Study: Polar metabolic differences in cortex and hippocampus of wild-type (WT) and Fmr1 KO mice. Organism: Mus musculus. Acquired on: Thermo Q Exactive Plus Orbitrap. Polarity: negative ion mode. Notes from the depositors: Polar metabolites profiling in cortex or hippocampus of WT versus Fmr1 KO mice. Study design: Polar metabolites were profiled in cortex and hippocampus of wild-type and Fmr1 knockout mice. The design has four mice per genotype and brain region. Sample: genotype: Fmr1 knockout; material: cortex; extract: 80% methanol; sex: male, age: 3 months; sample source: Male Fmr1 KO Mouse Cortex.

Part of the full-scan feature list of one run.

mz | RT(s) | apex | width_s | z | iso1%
350.072 | 246 | 4.7e4 | 35 | - | -
76.969 | 247 | 3.9e5 | 7 | - | -
187.108 | 247 | 1.9e5 | 46 | - | -
222.077 | 247 | 1.1e5 | 27 | - | -
808.271 | 247 | 1.1e5 | 22 | 1 | 38
292.086 | 247 | 4.2e4 | 29 | - | -
220.178 | 247 | 4.2e4 | 29 | - | -
151.039 | 247 | 3.5e4 | 14 | - | -
477.177 | 247 | 1.2e5 | 32 | - | -
577.151 | 247 | 7.8e4 | 29 | - | -
638.163 | 247 | 5.7e4 | 26 | - | -
115.075 | 248 | 2.5e5 | 50 | - | -
312.095 | 248 | 1.6e5 | 23 | 1 | 17
604.286 | 248 | 1.3e5 | 13 | - | -
110.999 | 248 | 6.4e4 | 198 | - | -
115.039 | 248 | 6.2e4 | 115 | - | -
204.033 | 248 | 6.1e4 | 40 | - | -
218.122 | 248 | 5.7e4 | 24 | - | -
709.688 | 248 | 4.6e4 | 9 | - | -
332.061 | 248 | 4.2e4 | 33 | - | -
544.180 | 248 | 3.3e4 | 24 | - | -
541.138 | 249 | 3.4e4 | 24 | - | -
134.050 | 250 | 3.1e5 | 24 | - | -
302.066 | 250 | 2.9e5 | 32 | - | -
265.148 | 250 | 2.4e5 | 53 | - | -
258.146 | 250 | 2.1e5 | 30 | - | -
535.192 | 250 | 1.2e5 | 23 | 1 | 19
267.093 | 250 | 1.1e5 | 25 | - | -
220.101 | 250 | 1.0e5 | 17 | - | -
486.204 | 250 | 6.7e4 | 26 | 1 | 26
592.281 | 250 | 5.0e4 | 32 | - | -
449.042 | 250 | 4.5e4 | 40 | - | -
267.146 | 250 | 4.2e4 | 29 | - | -
455.133 | 250 | 4.1e4 | 34 | - | -
493.186 | 250 | 2.3e5 | 25 | 1 | 20
289.075 | 251 | 9.1e4 | 32 | - | -
225.088 | 251 | 8.1e4 | 47 | - | -
378.123 | 251 | 4.6e4 | 17 | - | -
466.102 | 251 | 4.4e4 | 28 | - | -
134.028 | 251 | 4.0e4 | 7 | - | -
404.034 | 251 | 3.4e4 | 39 | - | -
541.216 | 252 | 4.4e4 | 27 | - | -
103.039 | 253 | 3.8e5 | 24 | - | -
485.200 | 253 | 3.4e5 | 24 | - | -
456.131 | 253 | 1.6e5 | 26 | 1 | 23
134.057 | 253 | 7.9e4 | 14 | - | -
156.028 | 253 | 6.6e4 | 42 | - | -
160.097 | 253 | 4.7e4 | 32 | - | -
492.190 | 254 | 6.3e4 | 22 | - | -
218.094 | 254 | 4.6e4 | 7 | - | -
805.381 | 254 | 4.2e4 | 10 | - | -
161.045 | 254 | 4.2e4 | 37 | - | -
164.082 | 254 | 3.4e4 | 10 | - | -
259.149 | 254 | 3.3e4 | 26 | - | -
91.029 | 256 | 2.2e5 | 4 | - | -
134.036 | 256 | 1.7e5 | 16 | - | -
122.035 | 256 | 1.1e5 | 24 | - | -
149.046 | 256 | 6.3e4 | 4 | - | -
314.136 | 256 | 5.2e4 | 40 | - | -
219.101 | 256 | 4.4e4 | 46 | - | -
146.035 | 256 | 4.2e4 | 11 | - | -
214.072 | 256 | 3.9e4 | 23 | - | -
190.036 | 257 | 4.1e4 | 26 | - | -
507.182 | 257 | 5.5e4 | 23 | - | -
88.039 | 258 | 3.9e5 | 40 | - | -
208.028 | 258 | 1.0e5 | 24 | - | -
223.075 | 258 | 8.8e4 | 24 | - | -
328.064 | 258 | 8.4e4 | 47 | - | -
215.103 | 258 | 7.3e4 | 53 | - | -
932.499 | 258 | 3.4e4 | 16 | - | -
155.045 | 260 | 2.3e5 | 27 | - | -
237.055 | 260 | 9.5e4 | 24 | - | -
111.055 | 260 | 6.9e4 | 53 | - | -
134.063 | 260 | 6.9e4 | 9 | - | -
325.108 | 260 | 6.6e4 | 33 | 1 | 21
119.060 | 260 | 5.1e4 | 7 | - | -
108.038 | 260 | 3.6e4 | 6 | - | -
134.041 | 261 | 1.1e5 | 6 | - | -
344.146 | 261 | 8.2e4 | 49 | - | -
177.077 | 261 | 6.5e4 | 16 | - | -
172.062 | 261 | 6.2e4 | 17 | - | -
213.089 | 261 | 5.3e4 | 23 | - | -
96.055 | 261 | 4.2e4 | 13 | - | -
187.062 | 261 | 4.1e4 | 16 | - | -
143.045 | 261 | 4.0e4 | 27 | - | -
116.024 | 261 | 3.9e4 | 10 | - | -
133.040 | 261 | 3.9e4 | 17 | - | -
161.082 | 261 | 3.8e4 | 6 | - | -
201.077 | 261 | 3.5e4 | 24 | - | -
151.006 | 261 | 3.5e4 | 17 | - | -
158.046 | 261 | 3.3e4 | 9 | - | -
437.214 | 263 | 2.4e5 | 29 | - | -
156.056 | 263 | 4.1e4 | 10 | - | -
119.024 | 263 | 3.5e4 | 9 | - | -
90.008 | 264 | 1.9e5 | 10 | - | -
132.011 | 264 | 1.1e5 | 24 | - | -
220.107 | 264 | 9.6e4 | 39 | - | -
168.049 | 264 | 5.0e4 | 190 | - | -
322.077 | 266 | 1.9e5 | 32 | - | -
400.054 | 266 | 8.2e4 | 23 | 1 | 19
149.060 | 266 | 3.2e4 | 12 | - | -
445.200 | 266 | 6.3e4 | 24 | 1 | 23
91.029 | 267 | 2.0e5 | 7 | - | -
134.035 | 267 | 1.4e5 | 14 | - | -
131.035 | 267 | 9.8e4 | 6 | - | -
218.092 | 267 | 6.8e4 | 23 | - | -
438.218 | 267 | 5.9e4 | 23 | - | -
95.024 | 267 | 5.1e4 | 13 | - | -
321.081 | 267 | 5.0e4 | 30 | - | -
173.046 | 267 | 3.7e4 | 10 | - | -
164.082 | 267 | 3.6e4 | 10 | - | -
262.067 | 267 | 3.3e4 | 22 | - | -
240.085 | 269 | 1.1e5 | 27 | 1 | 12
137.060 | 269 | 5.4e4 | 43 | - | -
198.954 | 269 | 4.1e4 | 23 | - | -
146.035 | 269 | 3.7e4 | 14 | - | -
101.944 | 269 | 3.3e4 | 10 | - | -
219.044 | 270 | 4.5e4 | 24 | - | -
110.974 | 271 | 2.8e5 | 10 | - | -
172.957 | 271 | 1.4e5 | 7 | - | -
281.099 | 271 | 1.0e5 | 3 | - | -
518.145 | 271 | 6.6e4 | 21 | 1 | 20
116.070 | 271 | 6.3e4 | 192 | - | -
113.054 | 271 | 6.2e4 | 81 | - | -
718.028 | 271 | 6.1e4 | 20 | - | -
709.688 | 271 | 4.8e4 | 13 | - | -
154.946 | 271 | 4.4e4 | 27 | - | -
249.055 | 273 | 2.6e5 | 30 | - | -
215.067 | 273 | 7.2e4 | 36 | - | -
244.100 | 273 | 5.0e4 | 33 | - | -
805.381 | 273 | 3.9e4 | 9 | - | -
91.029 | 274 | 2.2e5 | 6 | - | -
90.008 | 274 | 1.6e5 | 7 | - | -
133.051 | 274 | 1.1e5 | 4 | - | -
138.066 | 274 | 7.0e4 | 6 | - | -
144.029 | 274 | 5.5e4 | 26 | - | -
165.077 | 274 | 3.7e4 | 16 | - | -
251.079 | 276 | 6.3e4 | 26 | - | -
167.016 | 276 | 3.9e4 | 9 | - | -
73.028 | 277 | 1.6e5 | 39 | - | -
718.029 | 277 | 3.7e4 | 7 | - | -
143.107 | 279 | 2.5e5 | 29 | - | -
167.001 | 279 | 1.0e5 | 20 | - | -
221.030 | 279 | 7.1e4 | 21 | - | -
175.115 | 279 | 4.4e4 | 163 | - | -
465.100 | 279 | 4.3e4 | 19 | - | -
355.045 | 279 | 3.7e4 | 14 | - | -
136.996 | 280 | 3.7e4 | 45 | - | -
188.056 | 282 | 1.1e5 | 35 | - | -
470.159 | 282 | 8.6e4 | 17 | 1 | 22
79.956 | 282 | 5.8e4 | 7 | - | -
805.716 | 282 | 3.8e4 | 16 | - | -
100.984 | 282 | 3.5e4 | 65 | - | -
96.055 | 282 | 3.3e4 | 10 | - | -
115.075 | 283 | 2.8e5 | 30 | - | -
107.049 | 283 | 5.9e4 | 122 | - | -
484.155 | 283 | 5.6e4 | 19 | - | -
173.117 | 283 | 3.5e4 | 40 | - | -
305.037 | 283 | 6.8e4 | 29 | 1 | 9
135.029 | 284 | 3.2e4 | 14 | - | -
103.039 | 286 | 1.6e5 | 6 | - | -
148.050 | 286 | 1.3e5 | 6 | - | -
167.016 | 286 | 7.9e4 | 10 | - | -
111.013 | 286 | 5.3e4 | 16 | - | -
112.039 | 286 | 5.2e4 | 43 | - | -
177.077 | 286 | 4.4e4 | 10 | - | -
805.382 | 286 | 3.7e4 | 7 | - | -
111.007 | 286 | 3.4e4 | 14 | - | -
74.989 | 286 | 3.2e4 | 26 | - | -
91.029 | 287 | 2.0e5 | 6 | - | -
131.035 | 287 | 1.2e5 | 12 | - | -
133.051 | 287 | 8.1e4 | 7 | - | -
162.066 | 287 | 7.1e4 | 10 | - | -
144.056 | 287 | 6.9e4 | 32 | - | -
148.006 | 287 | 4.8e4 | 22 | - | -
93.016 | 287 | 4.3e4 | 186 | - | -
173.046 | 287 | 4.2e4 | 7 | - | -
216.088 | 287 | 4.1e4 | 30 | - | -
111.055 | 287 | 4.0e4 | 12 | - | -
152.045 | 287 | 4.0e4 | 6 | - | -
187.061 | 287 | 3.8e4 | 13 | - | -
121.028 | 289 | 3.1e5 | 47 | 1 | 8
129.018 | 289 | 2.2e5 | 58 | - | -
166.009 | 289 | 9.7e4 | 19 | - | -
190.017 | 289 | 9.2e4 | 29 | - | -
124.039 | 289 | 3.9e4 | 20 | - | -
144.066 | 289 | 3.4e4 | 24 | - | -
130.050 | 290 | 2.8e5 | 33 | - | -
111.007 | 290 | 3.9e4 | 12 | - | -
78.958 | 290 | 3.2e4 | 14 | - | -
412.083 | 290 | 3.2e4 | 19 | - | -
432.069 | 290 | 4.8e4 | 17 | - | -
180.033 | 292 | 2.4e5 | 59 | - | -
147.044 | 292 | 2.1e5 | 19 | - | -
167.016 | 292 | 1.2e5 | 6 | - | -
111.022 | 292 | 1.0e5 | 13 | - | -
111.015 | 292 | 8.1e4 | 10 | - | -
152.034 | 292 | 6.7e4 | 23 | - | -
124.006 | 292 | 5.4e4 | 23 | - | -
162.957 | 292 | 3.9e4 | 102 | - | -
525.088 | 292 | 6.5e4 | 19 | - | -
443.075 | 292 | 5.0e4 | 29 | - | -
306.058 | 293 | 3.6e5 | 32 | - | -
200.056 | 293 | 1.6e5 | 23 | - | -
106.980 | 293 | 1.0e5 | 23 | - | -
281.018 | 293 | 8.0e4 | 27 | - | -
569.254 | 293 | 7.9e4 | 32 | - | -
280.042 | 293 | 7.1e4 | 24 | 1 | 22
432.108 | 293 | 4.0e4 | 23 | - | -
583.270 | 293 | 3.6e4 | 35 | - | -
497.122 | 293 | 6.5e4 | 20 | - | -
146.081 | 294 | 2.3e5 | 56 | - | -
189.003 | 294 | 1.8e5 | 42 | - | -
110.024 | 294 | 1.7e5 | 27 | - | -
433.105 | 294 | 1.3e5 | 25 | 1 | 21
190.071 | 294 | 1.0e5 | 24 | - | -
166.023 | 294 | 1.0e5 | 22 | - | -
531.097 | 294 | 9.2e4 | 20 | 1 | 21
434.088 | 294 | 5.2e4 | 18 | - | -
140.034 | 294 | 4.9e4 | 23 | - | -
119.049 | 294 | 3.6e4 | 10 | - | -
95.024 | 294 | 3.4e4 | 7 | - | -
183.067 | 294 | 3.3e4 | 6 | - | -
169.016 | 294 | 3.3e4 | 16 | - | -
454.150 | 295 | 1.4e5 | 23 | 1 | 22
426.124 | 295 | 1.4e5 | 17 | 1 | 20
430.123 | 295 | 6.0e4 | 16 | 1 | 20
166.010 | 296 | 1.1e5 | 12 | - | -
425.013 | 296 | 9.3e4 | 38 | - | -
169.061 | 296 | 5.9e4 | 30 | - | -
140.071 | 296 | 4.1e4 | 106 | - | -
433.074 | 296 | 3.4e4 | 26 | - | -
509.114 | 296 | 3.4e5 | 20 | 1 | 20
131.035 | 297 | 1.6e5 | 6 | - | -
112.016 | 297 | 1.1e5 | 22 | - | -
163.039 | 297 | 1.1e5 | 23 | - | -
133.051 | 297 | 8.2e4 | 6 | - | -
79.956 | 297 | 8.0e4 | 10 | - | -
555.238 | 297 | 7.9e4 | 27 | - | -
161.008 | 297 | 5.1e4 | 39 | - | -
245.066 | 297 | 4.3e4 | 20 | - | -
82.953 | 297 | 4.2e4 | 20 | - | -
138.066 | 297 | 4.0e4 | 10 | - | -
547.071 | 297 | 3.3e4 | 20 | - | -
169.084 | 297 | 3.3e4 | 6 | - | -
281.036 | 298 | 2.3e5 | 26 | 1 | 18
135.044 | 299 | 1.6e5 | 23 | - | -
245.078 | 299 | 1.1e5 | 20 | 1 | 6
179.016 | 299 | 8.6e4 | 12 | - | -
591.106 | 299 | 7.5e4 | 23 | - | -
178.024 | 299 | 7.4e4 | 17 | - | -
489.137 | 299 | 7.1e4 | 17 | - | -
103.998 | 299 | 5.4e4 | 76 | - | -
122.024 | 299 | 4.6e4 | 27 | - | -
100.039 | 299 | 4.5e4 | 42 | - | -
111.015 | 300 | 7.5e4 | 10 | - | -
174.016 | 300 | 4.2e4 | 19 | - | -
541.223 | 300 | 3.2e4 | 32 | - | -
131.035 | 302 | 1.4e5 | 9 | - | -
157.051 | 302 | 1.3e5 | 13 | - | -
148.050 | 302 | 1.2e5 | 13 | - | -
279.068 | 302 | 1.0e5 | 11 | - | -
111.023 | 302 | 8.4e4 | 9 | - | -
175.062 | 302 | 7.5e4 | 13 | - | -
162.066 | 302 | 6.6e4 | 14 | - | -
327.085 | 302 | 5.6e4 | 39 | - | -
189.077 | 302 | 5.4e4 | 6 | - | -
147.067 | 302 | 5.1e4 | 14 | - | -
386.121 | 302 | 4.9e4 | 23 | - | -
175.012 | 302 | 4.6e4 | 26 | - | -
146.045 | 302 | 4.4e4 | 19 | - | -
160.051 | 302 | 4.1e4 | 6 | - | -
424.103 | 302 | 3.9e4 | 35 | - | -
202.073 | 302 | 3.7e4 | 6 | - | -
173.046 | 302 | 3.5e4 | 6 | - | -
111.056 | 302 | 3.5e4 | 17 | - | -
145.051 | 303 | 2.5e5 | 14 | - | -
422.088 | 303 | 1.6e5 | 19 | 1 | 19
142.050 | 303 | 1.3e5 | 39 | - | -
134.035 | 303 | 1.1e5 | 20 | - | -
481.194 | 303 | 8.6e4 | 36 | - | -
107.043 | 303 | 8.2e4 | 16 | - | -
150.022 | 303 | 7.8e4 | 22 | - | -
186.078 | 303 | 7.4e4 | 14 | - | -
111.015 | 303 | 5.8e4 | 7 | - | -
200.061 | 303 | 5.4e4 | 16 | - | -
187.061 | 303 | 5.4e4 | 12 | - | -
307.061 | 303 | 3.9e4 | 29 | - | -
99.007 | 303 | 3.8e4 | 49 | - | -
278.072 | 303 | 3.8e4 | 11 | - | -
186.114 | 303 | 3.5e4 | 56 | - | -
121.028 | 305 | 2.8e5 | 19 | - | -
229.052 | 305 | 9.6e4 | 14 | - | -
179.016 | 305 | 7.8e4 | 4 | - | -
417.057 | 305 | 4.7e4 | 13 | - | -
135.944 | 305 | 4.6e4 | 23 | - | -
84.008 | 305 | 4.4e4 | 20 | - | -
111.007 | 305 | 3.8e4 | 7 | - | -
343.085 | 305 | 3.5e4 | 16 | - | -
340.083 | 306 | 3.9e5 | 15 | - | -
401.083 | 306 | 3.2e5 | 13 | 1 | 15
333.094 | 306 | 8.3e4 | 17 | - | -
423.065 | 306 | 6.6e4 | 13 | - | -
77.968 | 306 | 4.0e4 | 73 | - | -
117.035 | 306 | 3.9e4 | 6 | - | -
559.104 | 306 | 3.8e4 | 13 | - | -
342.083 | 307 | 2.3e5 | 14 | - | -
89.032 | 307 | 2.1e5 | 4 | - | -
213.185 | 307 | 7.3e4 | 72 | - | -
96.968 | 307 | 4.9e4 | 39 | - | -
201.113 | 307 | 3.7e4 | 6 | - | -
413.168 | 307 | 3.6e4 | 32 | - | -
328.045 | 309 | 1.3e5 | 29 | - | -
156.066 | 309 | 8.3e4 | 36 | - | -
447.174 | 309 | 4.6e4 | 20 | 1 | 35
151.039 | 309 | 4.5e4 | 24 | - | -
315.168 | 309 | 4.3e4 | 35 | 1 | 11
709.353 | 309 | 4.1e4 | 13 | - | -
213.143 | 309 | 3.8e4 | 9 | - | -
127.050 | 309 | 3.6e4 | 6 | - | -
380.105 | 309 | 1.0e5 | 13 | - | -
437.068 | 310 | 2.0e5 | 14 | - | -
404.131 | 310 | 1.7e5 | 21 | 1 | 20
436.071 | 310 | 5.1e4 | 17 | - | -
90.970 | 310 | 3.8e4 | 29 | - | -
239.071 | 310 | 3.7e4 | 20 | - | -
208.028 | 310 | 3.3e4 | 16 | - | -
201.057 | 312 | 1.9e5 | 19 | - | -
159.066 | 312 | 1.2e5 | 6 | - | -
343.095 | 312 | 7.1e4 | 13 | - | -
187.060 | 312 | 4.2e4 | 6 | - | -
251.104 | 312 | 3.3e4 | 7 | - | -
187.031 | 313 | 1.3e5 | 14 | - | -
135.024 | 313 | 1.0e5 | 17 | - | -
135.035 | 313 | 9.3e4 | 11 | - | -
226.083 | 313 | 8.2e4 | 21 | - | -
364.107 | 313 | 5.9e4 | 3 | - | -
438.070 | 313 | 4.4e4 | 16 | - | -
187.072 | 313 | 4.2e4 | 27 | - | -
71.012 | 315 | 2.7e5 | 13 | - | -
89.014 | 315 | 2.6e5 | 10 | - | -
89.031 | 315 | 2.6e5 | 6 | - | -
136.027 | 315 | 2.2e5 | 20 | - | -
203.103 | 315 | 1.5e5 | 29 | - | -
309.026 | 315 | 1.1e5 | 15 | - | -
931.495 | 315 | 4.1e4 | 9 | - | -
326.082 | 315 | 4.1e4 | 16 | - | -
614.287 | 315 | 3.3e4 | 3 | - | -
121.028 | 316 | 3.2e5 | 48 | - | -
350.109 | 316 | 2.1e5 | 31 | 1 | 15
172.986 | 316 | 9.1e4 | 21 | - | -
346.119 | 316 | 8.8e4 | 19 | - | -
244.130 | 316 | 7.2e4 | 35 | - | -
451.072 | 316 | 6.7e4 | 11 | 1 | 16
318.082 | 316 | 5.1e4 | 11 | - | -
275.040 | 316 | 4.3e4 | 10 | - | -
89.015 | 317 | 1.9e5 | 7 | - | -
162.957 | 317 | 6.6e4 | 7 | - | -
223.028 | 317 | 6.1e4 | 14 | - | -
247.045 | 317 | 5.6e4 | 9 | - | -
186.036 | 317 | 4.6e4 | 10 | - | -
496.168 | 318 | 3.5e4 | 14 | 1 | 31
315.034 | 319 | 1.4e5 | 17 | - | -
135.035 | 319 | 1.1e5 | 11 | - | -
186.957 | 319 | 5.9e4 | 10 | - | -
213.008 | 319 | 5.6e4 | 13 | - | -
97.149 | 319 | 5.2e4 | 6 | - | -
281.126 | 319 | 5.0e4 | 17 | 1 | 9
337.016 | 319 | 4.6e4 | 17 | - | -
324.075 | 319 | 3.4e4 | 18 | - | -
258.079 | 319 | 1.2e5 | 23 | - | -
329.037 | 319 | 9.8e4 | 13 | - | -
131.090 | 320 | 2.9e5 | 31 | - | -
89.007 | 320 | 9.2e4 | 16 | - | -
289.986 | 320 | 7.0e4 | 18 | - | -
360.072 | 320 | 6.4e4 | 34 | 1 | 10
189.131 | 320 | 5.4e4 | 192 | - | -
331.008 | 320 | 3.2e4 | 16 | - | -
217.035 | 322 | 7.8e4 | 26 | - | -
167.057 | 322 | 6.0e4 | 206 | - | -
113.054 | 322 | 4.9e4 | 10 | - | -
186.114 | 322 | 4.7e4 | 7 | - | -
250.145 | 322 | 3.5e4 | 4 | - | -
461.153 | 322 | 3.3e4 | 4 | - | -
223.039 | 322 | 2.2e5 | 20 | - | -
269.979 | 323 | 3.5e5 | 19 | - | -
109.039 | 323 | 2.9e5 | 6 | - | -
121.040 | 323 | 2.8e5 | 63 | - | -
145.051 | 323 | 2.3e5 | 4 | - | -
83.024 | 323 | 2.1e5 | 6 | - | -
287.990 | 323 | 1.9e5 | 18 | - | -
171.067 | 323 | 1.5e5 | 4 | - | -
271.975 | 323 | 1.2e5 | 20 | - | -
163.061 | 323 | 1.1e5 | 4 | - | -
192.001 | 323 | 1.1e5 | 20 | - | -
272.972 | 323 | 9.2e4 | 20 | - | -
133.030 | 323 | 8.0e4 | 14 | - | -
197.005 | 323 | 6.7e4 | 23 | - | -
110.035 | 323 | 6.0e4 | 6 | - | -
330.131 | 323 | 5.9e4 | 35 | - | -
